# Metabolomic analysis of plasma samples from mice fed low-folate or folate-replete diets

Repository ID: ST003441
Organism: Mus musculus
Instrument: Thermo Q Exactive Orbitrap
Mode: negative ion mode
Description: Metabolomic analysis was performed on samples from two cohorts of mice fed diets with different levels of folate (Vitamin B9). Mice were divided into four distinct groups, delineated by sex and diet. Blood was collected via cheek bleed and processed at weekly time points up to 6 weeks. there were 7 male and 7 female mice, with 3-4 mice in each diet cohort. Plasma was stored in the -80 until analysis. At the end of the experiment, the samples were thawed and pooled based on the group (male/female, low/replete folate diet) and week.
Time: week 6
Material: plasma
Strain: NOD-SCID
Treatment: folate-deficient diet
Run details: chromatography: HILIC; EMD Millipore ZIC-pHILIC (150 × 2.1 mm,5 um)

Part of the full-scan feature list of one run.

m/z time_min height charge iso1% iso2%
122.033 5.84 4.7e4 - - -
167.055 5.84 4.3e4 - - -
96.009 5.84 4.0e4 - - -
243.018 5.86 2.0e5 - - -
377.143 5.86 5.5e4 - - -
228.932 5.86 5.0e4 - - -
110.025 5.86 4.3e4 - - -
73.030 5.87 3.2e5 - - -
825.739 5.87 1.1e5 - - -
107.050 5.87 9.7e4 - - -
216.028 5.87 7.4e4 - - -
188.940 5.87 6.3e4 - - -
185.155 5.87 6.2e4 - - -
100.004 5.89 6.8e4 - - -
849.607 5.89 5.5e4 - - -
144.111 5.89 4.6e4 - - -
207.831 5.91 1.2e5 - - -
822.582 5.91 6.4e4 - - -
247.064 5.91 5.8e4 - - -
204.914 5.91 4.4e4 - - -
200.105 5.93 4.3e4 - - -
150.056 5.95 5.8e4 - - -
285.800 5.95 4.5e4 - - -
295.229 5.95 4.2e4 - - -
159.887 5.97 1.3e5 - - -
161.885 5.97 7.3e4 - - -
186.906 5.97 5.8e4 - - -
279.024 5.97 5.2e4 - - -
444.200 5.97 4.8e4 - - -
146.966 5.99 2.3e5 - - -
150.921 5.99 5.5e4 - - -
273.077 6.01 9.7e4 - - -
245.040 6.01 5.2e4 - - -
251.032 6.01 4.3e4 - - -
235.954 6.03 2.3e5 - - -
313.932 6.03 1.6e5 - - -
130.082 6.05 9.8e4 - - -
215.065 6.05 6.1e4 - - -
470.010 6.05 4.1e4 - - -
235.040 6.07 5.7e4 - - -
130.094 6.07 5.7e4 - - -
194.940 6.07 5.4e4 - - -
125.900 6.09 2.1e5 - - -
313.139 6.09 4.1e4 - - -
248.060 6.11 4.2e5 1 11 6
205.833 6.11 3.2e5 - - -
203.835 6.11 2.7e5 - - -
334.028 6.11 1.6e5 - - -
130.093 6.11 1.4e5 - - -
430.092 6.11 6.2e4 - - -
368.012 6.11 5.7e4 - - -
219.078 6.11 4.9e4 - - -
130.083 6.13 1.3e5 - - -
422.026 6.13 1.3e5 - - -
166.062 6.13 6.4e4 - - -
478.162 6.13 5.4e4 - - -
304.053 6.15 1.8e5 - - -
136.101 6.15 1.5e5 - - -
289.056 6.15 1.4e5 - - -
130.092 6.15 1.1e5 - - -
122.073 6.15 9.2e4 - - -
239.060 6.15 8.4e4 - - -
311.070 6.15 4.4e4 - - -
267.068 6.15 3.9e4 - - -
148.044 6.17 3.5e5 - - -
169.018 6.17 1.3e5 - - -
154.062 6.17 9.3e4 - - -
343.065 6.17 5.4e4 - - -
181.037 6.19 7.7e4 - - -
159.030 6.19 6.8e4 - - -
406.135 6.19 4.7e4 - - -
116.072 6.21 3.5e5 - - -
178.073 6.21 1.1e5 - - -
88.041 6.21 4.1e4 - - -
182.083 6.21 3.8e4 - - -
173.010 6.23 1.6e5 - - -
94.982 6.23 7.4e4 - - -
175.025 6.23 4.2e4 - - -
139.007 6.25 4.0e5 - - -
116.036 6.25 1.2e5 - - -
276.092 6.25 3.9e4 - - -
230.115 6.27 1.2e5 - - -
206.972 6.27 9.6e4 - - -
205.089 6.27 7.2e4 - - -
396.117 6.27 4.1e4 - - -
217.083 6.29 3.2e5 1 10 -
303.001 6.29 9.6e4 - - -
449.026 6.29 7.9e4 - - -
225.008 6.29 6.5e4 - - -
299.069 6.29 5.6e4 - - -
319.078 6.29 4.4e4 - - -
126.056 6.29 3.9e4 - - -
293.972 6.29 3.8e4 - - -
888.570 6.29 3.8e4 - - -
322.010 6.31 4.2e5 - - -
303.998 6.31 7.3e4 - - -
493.146 6.31 6.9e4 - - -
250.145 6.31 6.5e4 - - -
324.006 6.31 5.8e4 - - -
216.969 6.31 5.8e4 - - -
133.051 6.31 4.6e4 - - -
241.218 6.31 4.0e4 - - -
119.035 6.32 3.7e5 - - -
215.838 6.32 1.8e5 - - -
203.092 6.32 1.7e5 - - -
320.162 6.32 1.4e5 - - -
225.088 6.32 9.1e4 - - -
217.836 6.32 7.8e4 - - -
290.145 6.32 5.1e4 - - -
173.082 6.32 4.8e4 - - -
396.098 6.32 4.7e4 - - -
128.074 6.32 4.4e4 - - -
348.040 6.32 4.2e4 - - -
155.072 6.32 4.0e4 - - -
126.905 6.34 2.3e5 - - -
379.979 6.34 1.6e5 - - -
226.802 6.34 1.2e5 - - -
128.041 6.34 9.7e4 - - -
279.060 6.34 7.9e4 - - -
361.968 6.34 7.1e4 - - -
129.033 6.34 5.9e4 - - -
203.066 6.34 5.8e4 - - -
128.042 6.34 4.9e4 - - -
295.771 6.34 4.9e4 - - -
226.109 6.34 4.7e4 - - -
281.151 6.34 3.8e4 - - -
224.804 6.36 1.6e5 - - -
176.057 6.36 1.5e5 - - -
374.116 6.36 1.5e5 - - -
100.041 6.36 1.2e5 - - -
156.054 6.36 9.5e4 - - -
339.124 6.36 8.8e4 - - -
223.009 6.36 8.4e4 - - -
153.055 6.36 7.8e4 - - -
300.987 6.36 7.8e4 - - -
446.133 6.36 7.5e4 - - -
182.050 6.36 7.5e4 - - -
380.130 6.36 6.6e4 - - -
484.994 6.36 6.2e4 - - -
131.010 6.36 6.0e4 - - -
325.185 6.36 5.7e4 - - -
74.025 6.36 4.8e4 - - -
370.082 6.36 4.7e4 - - -
236.060 6.36 4.6e4 - - -
342.168 6.36 4.5e4 - - -
188.037 6.36 4.3e4 - - -
289.141 6.38 3.5e5 - - -
203.092 6.38 2.4e5 - - -
136.863 6.38 2.1e5 - - -
162.078 6.38 1.9e5 - - -
203.160 6.38 8.9e4 - - -
580.181 6.38 8.4e4 - - -
435.142 6.38 7.3e4 - - -
201.114 6.38 7.0e4 - - -
236.950 6.38 5.8e4 - - -
184.062 6.38 5.7e4 - - -
342.135 6.38 5.6e4 - - -
208.935 6.38 5.4e4 - - -
323.010 6.38 5.4e4 - - -
866.320 6.38 5.2e4 - - -
282.110 6.38 5.0e4 - - -
438.017 6.38 4.8e4 - - -
242.104 6.38 4.7e4 - - -
419.012 6.38 4.4e4 - - -
257.079 6.38 4.4e4 - - -
565.197 6.38 4.2e4 - - -
225.934 6.38 4.2e4 - - -
292.016 6.38 4.1e4 - - -
142.067 6.40 4.3e5 - - -
204.081 6.40 2.6e5 - - -
159.093 6.40 1.9e5 - - -
330.997 6.40 1.3e5 - - -
292.892 6.40 8.8e4 - - -
186.056 6.40 8.6e4 - - -
130.066 6.40 8.4e4 - - -
253.020 6.40 8.3e4 - - -
857.526 6.40 7.4e4 - - -
157.078 6.40 7.2e4 - - -
218.046 6.40 6.8e4 - - -
960.651 6.40 6.0e4 1 61 -
337.899 6.40 5.7e4 - - -
386.183 6.40 5.0e4 - - -
170.083 6.40 5.0e4 - - -
263.140 6.40 4.8e4 - - -
819.260 6.40 4.3e4 - - -
210.078 6.40 3.9e4 - - -
988.681 6.40 3.8e4 - - -
655.229 6.42 2.9e5 1 37 -
445.129 6.42 2.6e5 - - -
403.045 6.42 1.3e5 - - -
128.031 6.42 1.2e5 - - -
150.018 6.42 9.6e4 - - -
320.063 6.42 9.3e4 - - -
671.203 6.42 8.6e4 - - -
881.303 6.42 7.6e4 - - -
385.035 6.42 7.4e4 - - -
310.903 6.42 6.7e4 - - -
74.025 6.42 5.4e4 - - -
167.108 6.42 4.7e4 - - -
148.038 6.42 4.7e4 - - -
